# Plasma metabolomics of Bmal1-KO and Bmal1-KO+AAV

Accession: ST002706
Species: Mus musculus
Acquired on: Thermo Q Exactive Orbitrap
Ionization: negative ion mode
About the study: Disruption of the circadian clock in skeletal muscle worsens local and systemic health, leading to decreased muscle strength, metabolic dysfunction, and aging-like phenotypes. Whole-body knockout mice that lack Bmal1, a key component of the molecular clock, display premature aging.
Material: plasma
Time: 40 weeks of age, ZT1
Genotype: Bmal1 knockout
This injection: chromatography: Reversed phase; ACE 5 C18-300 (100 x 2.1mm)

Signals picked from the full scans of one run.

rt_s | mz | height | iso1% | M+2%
46 | 494.810 | 4.0e5 | - | -
46 | 454.823 | 3.9e5 | - | -
46 | 552.769 | 2.8e5 | - | -
46 | 186.829 | 2.3e5 | - | -
46 | 125.006 | 2.1e5 | - | -
46 | 514.778 | 2.0e5 | - | -
46 | 189.004 | 1.9e5 | - | -
46 | 568.741 | 1.9e5 | - | -
46 | 446.878 | 1.7e5 | - | -
46 | 189.988 | 1.6e5 | - | -
46 | 444.880 | 1.6e5 | - | -
46 | 610.727 | 1.0e5 | - | -
46 | 630.696 | 8.2e4 | - | -
47 | 313.857 | 5.5e5 | - | -
47 | 147.030 | 5.1e5 | - | -
47 | 271.004 | 4.9e5 | - | -
47 | 255.897 | 4.7e5 | - | -
47 | 199.936 | 4.1e5 | - | -
47 | 178.006 | 4.0e5 | - | -
47 | 197.022 | 3.9e5 | - | -
47 | 512.781 | 3.4e5 | - | -
47 | 264.973 | 3.2e5 | - | -
47 | 292.058 | 3.1e5 | - | -
47 | 328.963 | 3.0e5 | - | -
47 | 257.895 | 2.9e5 | - | -
47 | 172.852 | 2.1e5 | - | -
47 | 498.805 | 2.0e5 | - | -
47 | 95.020 | 1.8e5 | - | -
47 | 185.959 | 1.7e5 | - | -
47 | 249.020 | 9.7e4 | - | -
47 | 142.998 | 9.4e4 | - | -
47 | 378.893 | 6.3e5 | - | -
47 | 132.030 | 5.5e5 | - | -
47 | 278.949 | 4.1e5 | - | -
47 | 79.956 | 3.8e5 | - | -
47 | 350.017 | 3.6e5 | - | -
47 | 380.890 | 3.3e5 | - | -
47 | 128.035 | 3.3e5 | - | -
47 | 394.867 | 3.2e5 | - | -
47 | 215.304 | 2.9e5 | - | -
47 | 330.949 | 2.9e5 | - | -
47 | 332.946 | 2.6e5 | - | -
47 | 155.011 | 2.1e5 | - | -
47 | 211.001 | 2.0e5 | - | -
47 | 684.659 | 1.8e5 | - | -
47 | 173.009 | 1.7e5 | - | -
47 | 313.112 | 1.7e5 | - | -
47 | 686.659 | 1.5e5 | - | -
47 | 220.992 | 1.5e5 | - | -
47 | 626.698 | 1.5e5 | - | -
47 | 470.797 | 9.5e4 | - | -
47 | 177.040 | 7.3e5 | - | -
47 | 336.909 | 6.1e5 | - | -
47 | 276.953 | 5.3e5 | - | -
47 | 376.895 | 4.2e5 | - | -
47 | 117.019 | 3.7e5 | - | -
47 | 247.023 | 3.6e5 | - | -
47 | 216.693 | 3.5e5 | - | -
47 | 346.923 | 3.4e5 | - | -
47 | 261.982 | 3.3e5 | - | -
47 | 392.870 | 2.9e5 | - | -
47 | 221.030 | 2.7e5 | - | -
47 | 338.905 | 2.6e5 | - | -
47 | 146.059 | 2.6e5 | - | -
47 | 183.035 | 2.5e5 | - | -
47 | 229.012 | 2.5e5 | - | -
47 | 281.004 | 2.4e5 | - | -
47 | 373.076 | 2.1e5 | - | -
47 | 115.004 | 2.0e5 | - | -
47 | 456.819 | 1.6e5 | - | -
47 | 141.019 | 9.5e4 | - | -
47 | 438.848 | 4.5e5 | - | -
47 | 286.060 | 4.2e5 | - | -
47 | 298.114 | 4.0e5 | - | -
47 | 218.993 | 3.8e5 | - | -
47 | 159.030 | 3.7e5 | - | -
47 | 215.299 | 3.0e5 | - | -
47 | 290.962 | 2.5e5 | - | -
47 | 74.024 | 1.8e5 | - | -
47 | 572.737 | 9.0e4 | - | -
47 | 348.920 | 4.6e5 | - | -
47 | 214.712 | 4.4e5 | - | -
47 | 184.831 | 3.8e5 | - | -
47 | 182.834 | 3.7e5 | - | -
47 | 154.928 | 3.5e5 | - | -
47 | 214.766 | 3.4e5 | - | -
47 | 96.969 | 2.7e5 | - | -
47 | 396.863 | 1.8e5 | - | -
48 | 209.030 | 2.3e5 | - | -
48 | 344.018 | 2.0e5 | - | -
48 | 235.965 | 1.7e5 | - | -
48 | 184.946 | 8.9e4 | - | -
48 | 425.064 | 5.7e5 | 25 | 36
48 | 306.100 | 4.5e5 | - | -
48 | 259.039 | 3.8e5 | - | -
48 | 214.761 | 3.1e5 | - | -
48 | 233.968 | 2.6e5 | - | -
48 | 547.167 | 2.6e5 | - | -
48 | 365.089 | 2.6e5 | - | -
48 | 288.965 | 2.4e5 | - | -
48 | 472.626 | 2.0e5 | - | -
48 | 570.740 | 1.9e5 | - | -
48 | 424.068 | 1.8e5 | - | -
48 | 350.917 | 1.5e5 | - | -
48 | 126.987 | 1.5e5 | - | -
48 | 291.926 | 1.4e5 | - | -
48 | 612.725 | 1.4e5 | - | -
48 | 339.111 | 8.8e4 | - | -
48 | 403.082 | 5.8e5 | - | -
48 | 555.154 | 5.2e5 | - | -
48 | 554.158 | 2.8e5 | - | -
48 | 554.765 | 2.6e5 | - | -
48 | 405.079 | 2.1e5 | - | -
48 | 295.047 | 1.7e5 | - | -
48 | 402.086 | 1.3e5 | - | -
48 | 266.788 | 9.3e4 | - | -
48 | 490.599 | 7.9e4 | - | -
48 | 393.101 | 2.7e5 | - | -
48 | 204.056 | 1.8e5 | - | -
48 | 392.105 | 1.6e5 | - | -
48 | 275.021 | 1.4e5 | - | -
48 | 189.034 | 1.4e5 | - | -
48 | 578.561 | 7.1e5 | - | -
48 | 277.037 | 5.9e5 | - | -
48 | 592.538 | 5.1e5 | - | -
48 | 562.587 | 4.8e5 | - | -
48 | 152.996 | 4.7e5 | - | -
48 | 558.593 | 4.4e5 | - | -
48 | 416.666 | 4.2e5 | - | -
48 | 440.679 | 4.2e5 | - | -
48 | 534.580 | 4.2e5 | - | -
48 | 810.396 | 3.8e5 | - | -
48 | 634.523 | 3.5e5 | - | -
48 | 636.519 | 3.3e5 | - | -
48 | 596.532 | 3.3e5 | - | -
48 | 536.577 | 3.3e5 | - | -
48 | 564.585 | 3.1e5 | - | -
48 | 464.641 | 3.1e5 | - | -
48 | 590.541 | 2.9e5 | - | -
48 | 532.582 | 2.8e5 | - | -
48 | 808.399 | 2.7e5 | - | -
48 | 842.343 | 2.4e5 | - | -
48 | 694.479 | 2.1e5 | - | -
48 | 572.570 | 2.0e5 | - | -
48 | 652.494 | 1.9e5 | - | -
48 | 632.525 | 1.9e5 | - | -
48 | 608.511 | 1.9e5 | - | -
48 | 794.420 | 1.9e5 | - | -
48 | 582.555 | 1.9e5 | - | -
48 | 130.889 | 1.9e5 | - | -
48 | 708.456 | 1.8e5 | - | -
48 | 678.506 | 1.7e5 | - | -
48 | 598.528 | 1.4e5 | - | -
48 | 606.515 | 1.3e5 | - | -
48 | 494.592 | 1.2e5 | - | -
48 | 816.388 | 1.2e5 | - | -
48 | 145.014 | 1.2e5 | - | -
49 | 502.632 | 7.1e5 | - | -
49 | 574.567 | 5.9e5 | - | -
49 | 504.629 | 5.7e5 | - | -
49 | 580.558 | 4.1e5 | - | -
49 | 594.535 | 4.0e5 | - | -
49 | 478.619 | 3.7e5 | - | -
49 | 828.366 | 3.1e5 | - | -
49 | 826.369 | 2.8e5 | - | -
49 | 514.611 | 2.1e5 | - | -
49 | 692.481 | 1.9e5 | - | -
49 | 309.100 | 1.8e5 | - | -
49 | 814.389 | 1.8e5 | - | -
49 | 338.785 | 1.7e5 | - | -
49 | 353.089 | 1.7e5 | - | -
49 | 806.401 | 1.5e5 | - | -
49 | 846.340 | 1.5e5 | - | -
49 | 618.549 | 1.5e5 | - | -
49 | 550.554 | 1.4e5 | - | -
49 | 654.493 | 1.3e5 | - | -
49 | 274.988 | 1.2e5 | - | -
49 | 132.995 | 5.2e5 | - | -
49 | 351.074 | 2.9e5 | - | -
49 | 222.999 | 1.7e5 | - | -
49 | 283.050 | 1.7e5 | - | -
49 | 283.945 | 1.5e5 | - | -
49 | 467.945 | 1.5e5 | - | -
49 | 276.040 | 1.5e5 | - | -
49 | 131.998 | 1.4e5 | - | -
49 | 177.905 | 1.2e5 | - | -
49 | 524.597 | 1.2e5 | - | -
49 | 122.976 | 1.2e5 | - | -
49 | 706.458 | 1.1e5 | - | -
49 | 560.590 | 5.5e5 | - | -
49 | 187.038 | 3.5e5 | - | -
49 | 182.950 | 2.5e5 | - | -
49 | 824.373 | 2.4e5 | - | -
49 | 407.989 | 2.2e5 | - | -
49 | 696.476 | 2.2e5 | - | -
49 | 72.992 | 2.2e5 | - | -
49 | 844.341 | 1.6e5 | - | -
49 | 726.426 | 1.5e5 | - | -
49 | 650.497 | 1.5e5 | - | -
49 | 128.892 | 1.4e5 | - | -
49 | 199.019 | 1.3e5 | - | -
49 | 566.581 | 1.3e5 | - | -
49 | 840.347 | 1.2e5 | - | -
49 | 516.608 | 5.6e5 | - | -
49 | 242.079 | 5.1e5 | - | -
49 | 204.004 | 3.9e5 | - | -
49 | 294.068 | 3.8e5 | - | -
49 | 220.983 | 3.6e5 | - | -
49 | 225.986 | 3.1e5 | - | -
49 | 245.042 | 2.5e5 | - | -
49 | 710.452 | 2.4e5 | - | -
49 | 350.031 | 2.3e5 | - | -
49 | 409.986 | 2.2e5 | - | -
49 | 506.626 | 2.2e5 | - | -
49 | 620.547 | 1.5e5 | - | -
49 | 352.028 | 1.5e5 | - | -
49 | 480.616 | 1.5e5 | - | -
49 | 206.001 | 1.4e5 | - | -
49 | 337.095 | 1.4e5 | - | -
49 | 465.948 | 1.3e5 | - | -
49 | 796.419 | 1.2e5 | - | -
49 | 85.029 | 1.1e5 | - | -
49 | 698.473 | 1.1e5 | - | -
49 | 525.903 | 1.0e5 | - | -
49 | 293.823 | 7.9e4 | - | -
49 | 279.089 | 6.6e5 | - | -
49 | 121.944 | 5.5e5 | - | -
49 | 500.635 | 5.4e5 | - | -
49 | 322.082 | 4.9e5 | - | -
49 | 171.006 | 3.9e5 | - | -
49 | 189.021 | 2.7e5 | - | -
49 | 830.365 | 1.6e5 | - | -
49 | 278.092 | 1.6e5 | - | -
49 | 227.983 | 1.4e5 | - | -
49 | 285.942 | 1.2e5 | - | -
49 | 284.846 | 1.1e5 | - | -
49 | 226.064 | 1.0e5 | - | -
49 | 250.093 | 9.2e4 | - | -
49 | 715.683 | 8.6e4 | - | -
49 | 552.550 | 8.3e4 | - | -
49 | 469.943 | 8.3e4 | - | -
49 | 140.918 | 8.2e4 | - | -
49 | 410.720 | 7.9e4 | - | -
49 | 103.003 | 7.0e5 | - | -
49 | 812.392 | 2.4e5 | - | -
49 | 284.073 | 1.8e5 | - | -
49 | 315.093 | 1.8e5 | - | -
49 | 222.980 | 1.5e5 | - | -
49 | 610.508 | 1.3e5 | - | -
49 | 272.054 | 1.3e5 | - | -
49 | 173.003 | 1.2e5 | - | -
49 | 295.819 | 9.0e4 | - | -
50 | 258.056 | 7.0e5 | - | -
50 | 465.878 | 3.2e5 | - | -
50 | 467.875 | 2.4e5 | - | -
50 | 539.810 | 2.0e5 | - | -
50 | 479.855 | 1.6e5 | - | -
50 | 283.078 | 1.4e5 | - | -
50 | 286.843 | 1.1e5 | - | -
50 | 792.424 | 1.1e5 | - | -
50 | 583.792 | 1.1e5 | - | -
50 | 203.067 | 1.0e5 | - | -
50 | 508.623 | 8.1e4 | - | -
50 | 146.966 | 4.7e5 | - | -
50 | 365.935 | 3.2e5 | - | -
50 | 248.021 | 2.4e5 | - | -
50 | 409.916 | 2.3e5 | - | -
50 | 199.969 | 1.3e5 | - | -
50 | 599.767 | 1.1e5 | - | -
50 | 469.871 | 8.9e4 | - | -
50 | 773.641 | 8.5e4 | - | -
50 | 138.970 | 8.2e4 | - | -
50 | 530.586 | 8.1e4 | - | -
50 | 523.836 | 2.8e5 | - | -
50 | 463.881 | 2.5e5 | - | -
50 | 481.852 | 2.4e5 | - | -
50 | 280.103 | 2.4e5 | - | -
50 | 234.066 | 2.3e5 | - | -
50 | 421.896 | 2.3e5 | - | -
50 | 541.808 | 2.0e5 | - | -
50 | 175.085 | 1.9e5 | - | -
50 | 483.849 | 1.8e5 | - | -
50 | 521.839 | 1.7e5 | - | -
50 | 425.891 | 1.6e5 | - | -
50 | 367.932 | 1.3e5 | - | -
50 | 537.813 | 1.3e5 | - | -
50 | 250.018 | 1.2e5 | - | -
50 | 302.101 | 1.2e5 | - | -
50 | 237.084 | 9.0e4 | - | -
50 | 798.414 | 8.6e4 | - | -
50 | 423.032 | 7.9e4 | - | -
50 | 822.374 | 7.9e4 | - | -
50 | 543.805 | 7.8e4 | - | -
50 | 655.728 | 7.8e4 | - | -
50 | 307.114 | 4.0e5 | - | -
50 | 194.985 | 3.9e5 | - | -
50 | 405.922 | 3.8e5 | - | -
50 | 164.038 | 3.6e5 | - | -
50 | 363.938 | 3.1e5 | - | -
50 | 351.957 | 2.9e5 | - | -
50 | 187.019 | 2.5e5 | - | -
50 | 525.834 | 2.2e5 | - | -
50 | 160.061 | 1.8e5 | - | -
50 | 293.999 | 1.7e5 | - | -
50 | 220.007 | 1.6e5 | - | -
50 | 581.795 | 1.4e5 | - | -
50 | 250.947 | 1.2e5 | - | -
50 | 365.073 | 1.2e5 | - | -
50 | 556.596 | 1.2e5 | - | -
50 | 144.030 | 1.0e5 | - | -
50 | 657.725 | 9.8e4 | - | -
50 | 527.830 | 9.4e4 | - | -
50 | 343.090 | 8.5e4 | - | -
50 | 185.022 | 7.0e5 | - | -
50 | 407.919 | 4.8e5 | - | -
50 | 423.893 | 2.8e5 | - | -
50 | 305.979 | 2.7e5 | - | -
50 | 333.059 | 1.1e5 | - | -
50 | 641.751 | 9.3e4 | - | -
50 | 252.944 | 8.7e4 | - | -
51 | 306.968 | 4.4e5 | - | -
51 | 196.986 | 2.7e5 | - | -
51 | 307.976 | 1.8e5 | - | -
51 | 198.840 | 1.3e5 | - | -
51 | 597.768 | 1.0e5 | - | -
51 | 198.983 | 8.5e4 | - | -
51 | 189.041 | 8.4e4 | - | -
51 | 293.074 | 8.4e4 | - | -
51 | 99.008 | 2.8e5 | - | -
51 | 115.003 | 1.7e5 | - | -
51 | 201.053 | 1.6e5 | - | -
51 | 142.998 | 1.6e5 | - | -
51 | 111.020 | 2.3e5 | - | -
51 | 184.863 | 2.1e5 | - | -
51 | 148.944 | 2.0e5 | - | -
51 | 140.986 | 8.5e4 | - | -
51 | 242.042 | 3.1e5 | - | -
51 | 201.802 | 1.9e5 | - | -
51 | 244.040 | 1.8e5 | - | -
51 | 196.842 | 1.7e5 | - | -
51 | 97.004 | 7.1e5 | - | -
51 | 146.946 | 6.9e5 | - | -
51 | 164.836 | 4.7e5 | - | -
51 | 284.948 | 1.4e5 | - | -
51 | 226.887 | 8.4e4 | - | -
51 | 136.892 | 7.9e4 | - | -
52 | 310.927 | 6.9e5 | - | -
52 | 288.928 | 6.6e5 | - | -
52 | 308.930 | 6.5e5 | - | -
52 | 140.010 | 6.1e5 | - | -
52 | 332.909 | 3.4e5 | - | -
52 | 312.924 | 2.3e5 | - | -
52 | 308.098 | 1.8e5 | - | -
52 | 157.240 | 1.4e5 | - | -
52 | 377.085 | 1.3e5 | - | -
52 | 194.010 | 1.2e5 | - | -
52 | 273.957 | 1.2e5 | - | -
52 | 240.793 | 1.2e5 | - | -
52 | 220.032 | 1.2e5 | - | -
52 | 155.011 | 1.1e5 | - | -
52 | 225.024 | 1.1e5 | - | -
52 | 443.838 | 9.6e4 | - | -
52 | 522.759 | 9.0e4 | - | -
52 | 132.066 | 8.2e4 | - | -
52 | 462.803 | 8.1e4 | - | -
52 | 450.824 | 7.7e4 | - | -
52 | 290.924 | 5.2e5 | - | -
52 | 351.056 | 3.2e5 | - | -
52 | 503.793 | 1.9e5 | - | -
52 | 250.972 | 1.9e5 | - | -
52 | 156.830 | 1.5e5 | - | -
52 | 519.768 | 1.5e5 | - | -
52 | 166.029 | 1.5e5 | - | -
52 | 517.771 | 1.4e5 | - | -
52 | 230.969 | 1.4e5 | - | -
52 | 464.800 | 1.2e5 | - | -
52 | 575.729 | 1.1e5 | - | -
52 | 506.785 | 1.1e5 | - | -
52 | 619.711 | 9.3e4 | - | -
52 | 563.749 | 8.1e4 | - | -
52 | 330.912 | 3.6e5 | - | -
52 | 501.797 | 1.8e5 | - | -
52 | 561.751 | 1.5e5 | - | -
52 | 559.754 | 1.4e5 | - | -
52 | 324.904 | 1.3e5 | - | -
52 | 577.726 | 1.3e5 | - | -
52 | 334.907 | 1.2e5 | - | -
52 | 252.969 | 1.1e5 | - | -
52 | 448.827 | 1.0e5 | - | -
52 | 445.835 | 1.0e5 | - | -
52 | 579.723 | 9.0e4 | - | -
52 | 340.941 | 8.5e4 | - | -
52 | 446.830 | 8.1e4 | - | -
52 | 206.902 | 7.9e4 | - | -
52 | 521.764 | 7.7e4 | - | -
52 | 152.048 | 6.7e5 | - | -
52 | 346.886 | 2.1e5 | - | -
52 | 348.883 | 1.7e5 | - | -
52 | 327.921 | 1.6e5 | - | -
52 | 326.901 | 1.5e5 | - | -
